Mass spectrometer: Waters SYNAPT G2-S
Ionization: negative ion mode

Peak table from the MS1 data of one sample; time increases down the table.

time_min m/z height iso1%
6.16 439.116 1.5e3 -
6.16 438.871 1.5e3 89
6.16 438.909 1.4e3 65
6.16 437.930 1.3e3 80
6.16 439.175 1.2e3 -
6.16 690.707 1.0e3 -
6.16 690.633 9.5e2 -
6.16 437.607 9.4e2 103
6.16 690.415 9.3e2 -
6.16 438.131 9.3e2 -
6.16 909.296 8.2e2 -
6.16 438.563 8.1e2 -
6.16 437.960 7.9e2 -
6.16 909.672 7.7e2 -
6.16 688.864 6.9e2 -
6.16 437.829 6.5e2 129
6.16 688.721 5.9e2 -
6.16 689.266 5.3e2 104
6.16 440.496 5.2e2 -
6.16 909.031 5.0e2 -
6.16 445.195 4.3e2 -
6.16 688.772 4.3e2 133
6.18 437.875 1.1e3 71
6.18 438.357 8.8e2 -
6.18 437.693 8.0e2 -
6.18 909.070 7.8e2 87
6.18 909.509 7.5e2 -
6.18 438.184 7.4e2 -
6.19 439.340 1.2e3 -
6.19 439.152 1.0e3 -
6.19 437.816 9.8e2 88
6.19 439.309 7.4e2 -
6.19 690.392 5.7e2 -
6.21 381.159 1.7e3 -
6.21 375.203 1.3e3 -
6.21 690.817 8.1e2 -
6.21 439.405 6.7e2 -
6.21 217.017 6.0e2 -
6.26 401.183 1.1e3 -
6.26 271.155 7.2e2 -
6.27 255.160 1.4e3 -
6.27 475.127 8.9e2 -
6.27 425.181 6.1e2 -
6.27 351.000 3.4e2 -
6.29 371.132 1.8e3 -
6.29 413.182 6.6e2 -
6.29 429.212 6.1e2 -
6.29 399.167 3.5e2 -
6.29 281.140 3.4e2 -
6.31 175.024 2.2e3 -
6.31 113.024 1.9e3 -
6.31 475.091 1.5e3 -
6.32 375.203 1.5e3 -
6.32 214.145 1.2e3 -
6.32 385.187 9.0e2 -
6.32 509.041 7.8e2 38
6.32 411.167 7.2e2 -
6.32 257.082 6.2e2 -
6.32 393.066 5.7e2 -
6.32 349.166 5.6e2 -
6.32 527.051 2.0e2 -
6.34 329.160 9.6e2 -
6.34 351.181 5.3e2 -
6.34 527.043 3.4e2 -
6.36 375.158 1.2e3 -
6.36 525.235 7.6e2 -
6.36 193.035 6.9e2 -
6.36 240.124 6.2e2 -
6.38 304.122 2.3e3 -
6.38 429.178 1.2e3 -
6.38 267.124 1.2e3 -
6.38 215.129 8.3e2 -
6.38 459.224 6.3e2 -
6.38 455.193 5.9e2 -
6.39 437.180 1.6e3 -
6.39 356.154 1.2e3 -
6.39 249.117 8.2e2 -
6.39 555.117 3.8e2 -
6.39 121.029 2.5e2 -
6.39 281.174 2.0e2 -
6.41 457.205 8.1e2 -
6.41 367.176 5.3e2 -
6.41 163.040 3.6e2 -
6.41 229.144 2.1e2 -
6.44 161.100 1.7e3 -
6.44 378.160 4.2e2 -
6.44 431.228 4.1e2 -
6.44 423.166 3.7e2 -
6.44 225.114 2.7e2 -
6.46 515.157 1.5e3 -
6.46 364.180 1.2e3 -
6.47 358.132 1.4e3 -
6.47 309.136 5.2e2 -
6.47 299.186 3.6e2 -
6.47 291.090 3.3e2 -
6.47 343.024 2.6e2 -
6.49 413.219 2.4e3 26
6.49 201.022 9.7e2 -
6.49 411.202 8.4e2 -
6.49 512.269 8.4e2 -
